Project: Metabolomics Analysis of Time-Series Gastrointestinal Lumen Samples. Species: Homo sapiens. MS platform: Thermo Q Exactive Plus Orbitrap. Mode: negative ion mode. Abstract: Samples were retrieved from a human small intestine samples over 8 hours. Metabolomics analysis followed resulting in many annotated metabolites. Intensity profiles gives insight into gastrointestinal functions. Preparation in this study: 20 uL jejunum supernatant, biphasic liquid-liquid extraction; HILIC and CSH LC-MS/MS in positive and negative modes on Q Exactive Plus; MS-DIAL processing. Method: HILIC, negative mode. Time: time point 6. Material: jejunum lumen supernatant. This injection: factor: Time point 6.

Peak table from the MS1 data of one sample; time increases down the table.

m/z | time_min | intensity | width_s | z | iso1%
234.990 | 1.13 | 8.6e4 | 2 | - | -
122.034 | 1.13 | 8.1e4 | 2 | - | -
106.039 | 1.14 | 1.2e5 | 2 | - | -
346.111 | 1.14 | 8.0e4 | 2 | - | -
381.230 | 1.14 | 7.7e4 | 2 | - | -
287.835 | 1.15 | 6.1e5 | 2 | 1 | 4
138.939 | 1.15 | 5.6e5 | 2 | - | -
229.859 | 1.15 | 2.8e5 | 2 | - | -
155.905 | 1.15 | 2.2e5 | 2 | - | -
261.043 | 1.15 | 1.7e5 | 2 | - | -
244.908 | 1.15 | 1.4e5 | 3 | - | -
231.860 | 1.15 | 1.3e5 | 2 | - | -
200.879 | 1.15 | 1.2e5 | 2 | - | -
134.893 | 1.15 | 1.1e5 | 2 | - | -
262.986 | 1.15 | 9.8e4 | 2 | - | -
182.873 | 1.15 | 9.6e4 | 3 | - | -
201.875 | 1.15 | 8.1e4 | 2 | 1 | 19
228.863 | 1.15 | 8.0e4 | 2 | - | -
465.302 | 1.16 | 1.1e5 | 2 | 1 | 31
115.933 | 1.16 | 7.9e4 | 3 | - | -
337.201 | 1.16 | 2.1e5 | 3 | 1 | 21
92.024 | 1.16 | 1.1e5 | 4 | - | -
396.183 | 1.16 | 7.8e4 | 2 | 1 | 19
121.028 | 1.17 | 5.9e5 | 2 | 1 | 9
111.007 | 1.17 | 1.9e5 | 1 | - | -
186.902 | 1.17 | 8.7e4 | 2 | - | -
271.929 | 1.17 | 8.5e4 | 1 | - | -
329.084 | 1.17 | 8.3e4 | 2 | 1 | 19
142.912 | 1.17 | 7.1e4 | 2 | - | -
155.872 | 1.17 | 3.8e5 | 2 | - | -
101.932 | 1.17 | 2.3e5 | 2 | - | -
157.870 | 1.17 | 2.3e5 | 2 | - | -
121.911 | 1.17 | 9.6e4 | 2 | - | -
293.175 | 1.18 | 3.6e5 | 2 | 1 | 21
353.199 | 1.18 | 2.1e5 | 2 | 1 | 18
84.007 | 1.18 | 1.9e5 | 1 | - | -
404.919 | 1.18 | 1.5e5 | 1 | - | -
171.101 | 1.18 | 1.4e5 | 3 | 1 | 11
83.012 | 1.18 | 8.3e4 | 2 | - | -
203.996 | 1.18 | 2.6e5 | 2 | 1 | 5
248.923 | 1.18 | 1.8e5 | 2 | - | -
191.963 | 1.18 | 8.3e4 | 2 | - | -
101.932 | 1.19 | 2.8e5 | 5 | - | -
203.001 | 1.19 | 1.5e5 | 2 | - | -
197.806 | 1.19 | 1.1e5 | 8 | - | -
153.867 | 1.19 | 1.0e5 | 8 | - | -
195.809 | 1.19 | 9.3e4 | 8 | - | -
317.032 | 1.19 | 8.7e4 | 2 | - | -
275.022 | 1.20 | 4.4e5 | 3 | 1 | 11
249.006 | 1.20 | 1.9e5 | 2 | - | -
135.043 | 1.20 | 1.5e5 | 3 | - | -
289.001 | 1.20 | 9.5e4 | 3 | - | -
273.043 | 1.20 | 8.8e4 | 2 | - | -
226.995 | 1.20 | 7.2e4 | 8 | - | -
116.927 | 1.21 | 3.7e5 | 4 | - | -
211.096 | 1.21 | 3.6e5 | 2 | 1 | 12
107.023 | 1.21 | 1.3e5 | 2 | - | -
270.170 | 1.21 | 8.7e4 | 2 | - | -
192.980 | 1.21 | 6.0e5 | 2 | 1 | 5
246.991 | 1.21 | 3.8e5 | 2 | - | -
213.014 | 1.21 | 1.9e5 | 2 | - | -
375.240 | 1.21 | 1.9e5 | 2 | 1 | 22
245.011 | 1.22 | 6.2e5 | 2 | 1 | 11
397.225 | 1.22 | 1.4e5 | 2 | - | -
101.023 | 1.22 | 1.3e5 | 35 | - | -
116.919 | 1.22 | 1.2e5 | 1 | - | -
167.835 | 1.23 | 4.4e5 | 7 | - | -
267.159 | 1.23 | 1.9e5 | 3 | 1 | 16
255.821 | 1.23 | 7.3e4 | 8 | 3 | 38
132.866 | 1.23 | 3.6e5 | 2 | - | -
209.084 | 1.23 | 2.5e5 | 2 | 1 | 8
256.975 | 1.23 | 7.4e4 | 2 | - | -
234.990 | 1.24 | 4.1e5 | 2 | - | -
196.024 | 1.24 | 7.2e4 | 2 | - | -
204.980 | 1.24 | 7.3e4 | 2 | - | -
169.832 | 1.26 | 5.2e5 | 7 | - | -
171.830 | 1.26 | 2.5e5 | 7 | - | -
92.926 | 1.26 | 1.8e5 | 7 | - | -
94.923 | 1.26 | 1.3e5 | 7 | - | -
220.975 | 1.26 | 4.2e5 | 2 | 1 | 6
261.006 | 1.26 | 3.7e5 | 2 | 1 | 11
319.012 | 1.26 | 9.8e4 | 2 | 1 | 13
221.080 | 1.26 | 8.8e4 | 2 | - | -
115.002 | 1.27 | 1.8e5 | 1 | - | -
366.100 | 1.27 | 1.0e5 | 2 | 1 | 21
246.991 | 1.27 | 5.8e5 | 2 | 1 | 9
84.007 | 1.27 | 3.6e5 | 3 | 1 | 3
307.012 | 1.27 | 3.0e5 | 2 | 1 | 11
128.981 | 1.27 | 1.6e5 | 2 | - | -
371.242 | 1.27 | 1.6e5 | 2 | 1 | 22
286.985 | 1.27 | 1.4e5 | 2 | 1 | 11
263.015 | 1.28 | 6.2e5 | 2 | 1 | 7
61.987 | 1.28 | 4.9e5 | 8 | - | -
116.927 | 1.28 | 3.9e5 | 5 | - | -
134.863 | 1.28 | 3.2e5 | 8 | - | -
99.007 | 1.28 | 3.1e5 | 2 | - | -
154.997 | 1.28 | 1.4e5 | 3 | - | -
136.861 | 1.28 | 1.3e5 | 8 | - | -
145.012 | 1.28 | 1.2e5 | 3 | - | -
100.002 | 1.28 | 1.1e5 | 2 | - | -
244.026 | 1.28 | 9.3e4 | 2 | - | -
314.012 | 1.28 | 8.0e4 | 2 | 1 | 16
100.989 | 1.28 | 8.0e4 | 2 | - | -
102.930 | 1.28 | 7.4e4 | 9 | - | -
89.023 | 1.28 | 5.0e5 | 16 | - | -
185.080 | 1.28 | 1.6e5 | 2 | 1 | 7
160.934 | 1.28 | 1.5e5 | 8 | - | -
103.002 | 1.28 | 1.1e5 | 2 | - | -
140.984 | 1.28 | 1.0e5 | 5 | - | -
145.922 | 1.28 | 9.3e4 | 9 | - | -
540.225 | 1.28 | 8.2e4 | 2 | - | -
233.011 | 1.28 | 7.4e4 | 2 | - | -
132.866 | 1.29 | 4.7e5 | 4 | - | -
297.060 | 1.29 | 3.5e5 | 2 | 1 | 13
101.932 | 1.29 | 2.9e5 | 3 | - | -
134.893 | 1.29 | 2.0e5 | 2 | - | -
75.007 | 1.29 | 1.8e5 | 42 | - | -
108.019 | 1.29 | 8.2e4 | 1 | - | -
357.227 | 1.29 | 7.6e4 | 2 | - | -
129.054 | 1.29 | 7.4e4 | 3 | - | -
304.996 | 1.30 | 6.0e5 | 2 | 1 | 11
224.802 | 1.30 | 3.7e5 | 1 | - | -
415.032 | 1.30 | 1.2e5 | 2 | - | -
327.931 | 1.31 | 5.3e5 | 2 | 1 | 6
122.023 | 1.31 | 3.6e5 | 1 | - | -
343.211 | 1.31 | 2.1e5 | 2 | 1 | 18
65.013 | 1.31 | 2.0e5 | 3 | - | -
184.862 | 1.31 | 1.0e5 | 2 | - | -
437.089 | 1.31 | 9.6e4 | 2 | 1 | 20
173.117 | 1.31 | 1.1e5 | 2 | - | -
472.843 | 1.32 | 2.2e5 | 2 | - | -
227.829 | 1.32 | 2.1e5 | 2 | - | -
440.643 | 1.32 | 1.8e5 | 2 | - | -
253.808 | 1.32 | 1.7e5 | 2 | - | -
224.834 | 1.32 | 1.2e5 | 2 | - | -
645.814 | 1.32 | 1.1e5 | 2 | - | -
228.827 | 1.32 | 7.5e4 | 2 | - | -
438.647 | 1.33 | 5.3e5 | 2 | - | -
337.738 | 1.33 | 4.6e5 | 2 | - | -
256.894 | 1.33 | 3.3e5 | 2 | - | -
252.001 | 1.33 | 2.8e5 | 3 | 2 | 30
313.837 | 1.33 | 2.5e5 | 3 | 1 | 13
453.112 | 1.33 | 1.1e5 | 2 | - | -
194.891 | 1.33 | 1.0e5 | 2 | - | -
341.921 | 1.33 | 9.8e4 | 2 | - | -
238.931 | 1.33 | 9.5e4 | 3 | - | -
149.993 | 1.33 | 9.4e4 | 218 | - | -
258.991 | 1.33 | 7.5e4 | 2 | - | -
285.858 | 1.33 | 7.3e4 | 2 | - | -
270.206 | 1.33 | 2.5e5 | 2 | - | -
443.642 | 1.33 | 1.5e5 | 3 | - | -
344.712 | 1.33 | 1.2e5 | 2 | - | -
245.803 | 1.33 | 9.3e4 | 3 | - | -
329.196 | 1.33 | 9.3e4 | 2 | - | -
379.680 | 1.33 | 7.9e4 | 1 | - | -
243.159 | 1.34 | 2.3e5 | 2 | 1 | 8
218.995 | 1.34 | 1.5e5 | 2 | - | -
214.107 | 1.34 | 7.8e4 | 2 | - | -
94.028 | 1.34 | 7.7e4 | 2 | - | -
224.802 | 1.35 | 4.0e5 | 3 | - | -
226.800 | 1.35 | 2.8e5 | 3 | - | -
127.002 | 1.35 | 2.1e5 | 2 | - | -
204.980 | 1.35 | 1.9e5 | 2 | - | -
274.038 | 1.35 | 1.4e5 | 1 | - | -
154.013 | 1.36 | 1.3e5 | 2 | - | -
115.013 | 1.36 | 1.1e5 | 2 | - | -
197.806 | 1.36 | 1.0e5 | 3 | - | -
195.809 | 1.36 | 7.9e4 | 3 | - | -
315.180 | 1.37 | 3.1e5 | 2 | 1 | 18
171.065 | 1.37 | 1.8e5 | 2 | - | -
134.893 | 1.37 | 4.1e5 | 6 | - | -
229.143 | 1.37 | 2.1e5 | 2 | 1 | 15
299.918 | 1.37 | 2.0e5 | 2 | - | -
225.011 | 1.37 | 1.3e5 | 2 | - | -
136.890 | 1.37 | 1.2e5 | 5 | - | -
256.191 | 1.37 | 8.5e4 | 2 | - | -
289.019 | 1.38 | 3.8e5 | 3 | 1 | 9
319.011 | 1.38 | 3.3e5 | 2 | - | -
65.013 | 1.38 | 2.5e5 | 5 | - | -
227.091 | 1.38 | 2.4e5 | 2 | - | -
242.975 | 1.38 | 2.0e5 | 2 | - | -
249.006 | 1.38 | 1.9e5 | 2 | - | -
283.109 | 1.38 | 1.6e5 | 2 | - | -
417.012 | 1.38 | 1.3e5 | 2 | - | -
272.022 | 1.38 | 1.3e5 | 2 | - | -
166.049 | 1.38 | 1.2e5 | 2 | - | -
77.791 | 1.38 | 1.1e5 | 4 | - | -
206.995 | 1.38 | 1.1e5 | 3 | - | -
111.007 | 1.38 | 1.0e5 | 3 | - | -
379.155 | 1.38 | 9.3e4 | 2 | - | -
61.501 | 1.38 | 8.0e4 | 2 | - | -
183.011 | 1.38 | 7.1e4 | 5 | - | -
212.001 | 1.39 | 6.1e5 | 2 | - | -
116.927 | 1.39 | 5.5e5 | 4 | - | -
187.940 | 1.39 | 3.7e5 | 8 | - | -
160.934 | 1.39 | 1.8e5 | 8 | - | -
221.901 | 1.39 | 1.8e5 | 3 | - | -
191.055 | 1.39 | 1.5e5 | 7 | - | -
159.101 | 1.39 | 1.5e5 | 2 | - | -
268.954 | 1.39 | 1.4e5 | 2 | - | -
149.047 | 1.39 | 1.4e5 | 2 | - | -
232.930 | 1.39 | 1.3e5 | 6 | 1 | 21
102.930 | 1.39 | 1.1e5 | 11 | - | -
145.922 | 1.39 | 9.3e4 | 12 | - | -
265.147 | 1.39 | 9.0e4 | 3 | - | -
213.878 | 1.39 | 8.7e4 | 3 | - | -
261.024 | 1.40 | 5.8e5 | 2 | 1 | 12
372.110 | 1.40 | 5.3e5 | 2 | 1 | 16
383.006 | 1.40 | 4.6e5 | 2 | 1 | 14
133.990 | 1.40 | 4.1e5 | 2 | - | -
187.023 | 1.40 | 3.8e5 | 2 | - | -
101.932 | 1.40 | 3.7e5 | 7 | 1 | 6
259.027 | 1.40 | 3.7e5 | 2 | - | -
301.164 | 1.40 | 3.1e5 | 2 | - | -
245.000 | 1.40 | 2.4e5 | 3 | 2 | 34
98.937 | 1.40 | 1.6e5 | 9 | - | -
562.104 | 1.40 | 1.3e5 | 3 | 1 | 25
226.995 | 1.40 | 1.2e5 | 3 | - | -
351.183 | 1.40 | 8.8e4 | 3 | - | -
365.139 | 1.40 | 8.0e4 | 1 | - | -
117.927 | 1.40 | 7.6e4 | 7 | - | -
223.899 | 1.40 | 7.5e4 | 3 | - | -
323.167 | 1.40 | 7.2e4 | 5 | - | -
534.072 | 1.40 | 4.0e5 | 3 | 1 | 26
283.136 | 1.40 | 9.2e4 | 3 | - | -
111.007 | 1.41 | 4.4e5 | 3 | - | -
99.007 | 1.41 | 4.3e5 | 3 | - | -
236.003 | 1.41 | 3.8e5 | 3 | - | -
506.041 | 1.41 | 2.6e5 | 3 | 1 | 20
85.028 | 1.41 | 2.3e5 | 1 | - | -
510.996 | 1.41 | 1.9e5 | 3 | 1 | 21
416.191 | 1.41 | 1.9e5 | 1 | - | -
409.058 | 1.41 | 1.8e5 | 3 | 1 | 16
310.162 | 1.41 | 1.7e5 | 3 | - | -
300.920 | 1.41 | 1.4e5 | 3 | - | -
489.015 | 1.41 | 1.3e5 | 3 | 1 | 26
60.543 | 1.41 | 1.1e5 | 3 | - | -
287.001 | 1.41 | 1.1e5 | 3 | - | -
239.017 | 1.41 | 9.2e4 | 3 | - | -
547.068 | 1.41 | 9.1e4 | 3 | - | -
302.980 | 1.41 | 8.3e4 | 3 | - | -
122.034 | 1.41 | 8.0e4 | 1 | - | -
173.007 | 1.42 | 5.7e5 | 3 | - | -
369.027 | 1.42 | 1.7e5 | 3 | - | -
71.012 | 1.42 | 1.5e5 | 3 | - | -
127.973 | 1.42 | 1.1e5 | 4 | - | -
347.024 | 1.42 | 8.4e4 | 2 | - | -
83.012 | 1.42 | 8.0e4 | 3 | - | -
300.133 | 1.42 | 7.8e4 | 3 | - | -
395.006 | 1.43 | 4.1e5 | 2 | 1 | 17
368.079 | 1.43 | 2.8e5 | 2 | 1 | 15
369.172 | 1.43 | 1.8e5 | 2 | - | -
154.997 | 1.43 | 1.5e5 | 5 | - | -
131.070 | 1.43 | 1.2e5 | 2 | - | -
297.169 | 1.43 | 9.8e4 | 2 | - | -
370.095 | 1.43 | 9.6e4 | 2 | - | -
61.987 | 1.44 | 5.8e5 | 5 | - | -
137.023 | 1.44 | 2.9e5 | 4 | 1 | 9
84.007 | 1.44 | 1.9e5 | 8 | - | -
287.149 | 1.44 | 1.6e5 | 2 | - | -
113.059 | 1.44 | 1.6e5 | 1 | - | -
309.152 | 1.44 | 8.5e4 | 5 | - | -
115.002 | 1.44 | 1.6e5 | 2 | - | -
92.926 | 1.44 | 1.4e5 | 3 | - | -
94.923 | 1.44 | 8.4e4 | 3 | - | -
304.996 | 1.45 | 3.7e5 | 2 | 1 | 12
140.984 | 1.45 | 9.2e4 | 8 | - | -
100.959 | 1.46 | 3.4e5 | 2 | - | -
263.022 | 1.46 | 1.5e5 | 2 | - | -
264.136 | 1.46 | 7.4e4 | 2 | - | -
220.975 | 1.47 | 2.0e5 | 2 | - | -
179.033 | 1.47 | 8.2e4 | 2 | - | -
439.068 | 1.47 | 7.8e4 | 2 | - | -
275.022 | 1.48 | 7.2e4 | 1 | - | -
112.984 | 1.48 | 3.2e5 | 4 | - | -
393.063 | 1.48 | 2.1e5 | 2 | - | -
236.006 | 1.48 | 2.0e5 | 3 | - | -
165.018 | 1.49 | 1.9e5 | 3 | - | -
125.095 | 1.49 | 1.3e5 | 3 | - | -
179.881 | 1.49 | 1.3e5 | 3 | - | -
534.120 | 1.49 | 8.9e4 | 2 | - | -
107.036 | 1.50 | 5.5e5 | 2 | - | -
291.017 | 1.50 | 3.8e5 | 2 | - | -
79.954 | 1.50 | 3.1e5 | 2 | - | -
229.054 | 1.50 | 2.4e5 | 1 | - | -
230.975 | 1.50 | 2.3e5 | 2 | - | -
483.013 | 1.50 | 2.0e5 | 3 | 1 | 26
96.958 | 1.50 | 1.9e5 | 5 | - | -
233.102 | 1.50 | 8.6e4 | 2 | - | -
129.935 | 1.50 | 8.6e4 | 3 | - | -
423.074 | 1.50 | 3.4e5 | 2 | - | -
159.065 | 1.50 | 1.8e5 | 2 | - | -
115.075 | 1.50 | 1.7e5 | 2 | - | -
297.999 | 1.50 | 1.5e5 | 3 | - | -
144.028 | 1.51 | 3.9e5 | 3 | - | -
99.007 | 1.51 | 3.9e5 | 2 | - | -
177.039 | 1.51 | 3.0e5 | 2 | - | -
72.991 | 1.51 | 2.9e5 | 2 | - | -
112.998 | 1.51 | 9.7e4 | 3 | - | -
117.018 | 1.52 | 6.0e5 | 1 | - | -
413.162 | 1.52 | 4.5e5 | 1 | - | -
65.013 | 1.52 | 2.7e5 | 9 | - | -
275.055 | 1.52 | 1.6e5 | 1 | - | -
160.840 | 1.52 | 1.2e5 | 28 | - | -
154.997 | 1.52 | 9.7e4 | 8 | - | -
199.005 | 1.52 | 9.5e4 | 1 | - | -
145.049 | 1.52 | 9.0e4 | 3 | - | -
111.007 | 1.53 | 2.2e5 | 2 | - | -
159.028 | 1.53 | 1.0e5 | 2 | - | -
162.837 | 1.53 | 9.8e4 | 10 | - | -
223.000 | 1.53 | 7.8e4 | 1 | - | -
325.201 | 1.53 | 7.8e4 | 2 | - | -
95.023 | 1.54 | 4.1e5 | 3 | - | -
295.021 | 1.54 | 3.4e5 | 2 | 1 | 10
259.045 | 1.54 | 2.9e5 | 2 | - | -
141.017 | 1.54 | 1.8e5 | 2 | - | -
195.809 | 1.54 | 1.4e5 | 17 | - | -
142.997 | 1.54 | 1.4e5 | 2 | - | -
85.028 | 1.54 | 1.0e5 | 3 | - | -
285.035 | 1.54 | 7.4e4 | 2 | - | -
175.023 | 1.55 | 6.0e5 | 2 | 1 | 8
129.018 | 1.55 | 3.4e5 | 4 | 1 | 7
389.123 | 1.55 | 2.4e5 | 2 | 1 | 22
343.057 | 1.55 | 2.4e5 | 2 | 1 | 15
197.806 | 1.55 | 1.7e5 | 16 | - | -
199.804 | 1.55 | 9.4e4 | 6 | - | -
248.921 | 1.55 | 9.4e4 | 6 | - | -
241.011 | 1.55 | 5.9e5 | 2 | 1 | 7
219.013 | 1.55 | 4.9e5 | 2 | 1 | 7
144.029 | 1.55 | 4.6e5 | 4 | 1 | 6
84.007 | 1.55 | 3.7e5 | 8 | 1 | 4
251.040 | 1.55 | 2.8e5 | 2 | - | -
98.042 | 1.55 | 1.9e5 | 2 | - | -
98.023 | 1.55 | 8.1e4 | 3 | - | -
204.050 | 1.57 | 2.4e5 | 7 | - | -
199.027 | 1.57 | 2.1e5 | 2 | - | -
119.945 | 1.57 | 1.0e5 | 6 | - | -
240.027 | 1.58 | 1.9e5 | 6 | 1 | 8
221.901 | 1.58 | 1.3e5 | 12 | - | -
188.998 | 1.58 | 9.4e4 | 2 | - | -
115.002 | 1.58 | 1.9e5 | 8 | - | -
82.952 | 1.58 | 1.6e5 | 1 | - | -
145.013 | 1.59 | 2.4e5 | 6 | 1 | 6
72.991 | 1.59 | 1.5e5 | 3 | - | -
231.030 | 1.59 | 8.6e4 | 3 | - | -
87.018 | 1.59 | 8.2e4 | 2 | - | -
127.075 | 1.59 | 7.2e4 | 4 | - | -
160.934 | 1.59 | 2.3e5 | 10 | - | -
92.926 | 1.59 | 1.9e5 | 7 | - | -
113.023 | 1.59 | 8.5e4 | 31 | - | -
215.031 | 1.59 | 7.7e4 | 7 | - | -
116.927 | 1.60 | 5.3e5 | 12 | - | -
94.923 | 1.60 | 1.2e5 | 7 | - | -
140.984 | 1.60 | 1.1e5 | 5 | - | -
89.023 | 1.61 | 4.8e5 | 19 | - | -
157.049 | 1.61 | 3.1e5 | 5 | 1 | 8
261.006 | 1.61 | 8.9e4 | 7 | 1 | 11
112.984 | 1.61 | 5.2e5 | 6 | 1 | 3
101.932 | 1.61 | 2.9e5 | 5 | - | -
99.924 | 1.61 | 9.8e4 | 38 | - | -
117.054 | 1.62 | 1.7e5 | 1 | - | -
84.950 | 1.62 | 3.4e5 | 1 | - | -
65.013 | 1.64 | 2.3e5 | 6 | - | -
117.054 | 1.64 | 2.1e5 | 3 | 1 | 6
112.984 | 1.64 | 4.0e5 | 2 | - | -
192.980 | 1.66 | 5.6e5 | 3 | 1 | 5
111.007 | 1.66 | 9.0e4 | 6 | - | -
97.064 | 1.66 | 9.1e4 | 3 | - | -
132.866 | 1.67 | 3.7e5 | 4 | - | -
159.065 | 1.67 | 7.1e4 | 3 | - | -
244.003 | 1.67 | 1.6e5 | 5 | 2 | 23
226.995 | 1.67 | 1.4e5 | 11 | 1 | 4
335.955 | 1.67 | 8.3e4 | 4 | - | -
99.043 | 1.67 | 8.2e4 | 3 | - | -
287.970 | 1.68 | 1.9e5 | 6 | 1 | 8
129.018 | 1.69 | 4.3e5 | 3 | - | -
503.030 | 1.69 | 7.7e4 | 4 | - | -
65.013 | 1.70 | 3.1e5 | 4 | - | -
83.023 | 1.70 | 1.2e5 | 5 | - | -
252.008 | 1.70 | 7.8e4 | 3 | 2 | 43
132.866 | 1.71 | 3.5e5 | 1 | - | -
115.002 | 1.71 | 1.2e5 | 4 | - | -
155.864 | 1.71 | 7.1e4 | 21 | - | -
101.932 | 1.71 | 2.7e5 | 5 | - | -
129.029 | 1.72 | 1.6e5 | 2 | - | -
359.097 | 1.72 | 9.2e4 | 4 | - | -
79.956 | 1.72 | 1.1e5 | 4 | - | -
134.893 | 1.73 | 3.0e5 | 17 | - | -
483.013 | 1.73 | 2.6e5 | 5 | 1 | 20
309.968 | 1.73 | 2.0e5 | 3 | 1 | 6
297.999 | 1.73 | 1.4e5 | 5 | - | -
116.024 | 1.73 | 1.4e5 | 37 | 1 | 6
257.818 | 1.73 | 1.1e5 | 32 | - | -
179.881 | 1.73 | 8.9e4 | 5 | - | -
519.084 | 1.73 | 8.2e4 | 6 | - | -
84.950 | 1.73 | 6.0e5 | 2 | - | -
153.867 | 1.73 | 1.1e5 | 22 | - | -
115.002 | 1.74 | 2.5e5 | 2 | - | -
72.991 | 1.74 | 1.4e5 | 2 | - | -
255.821 | 1.74 | 9.8e4 | 32 | - | -
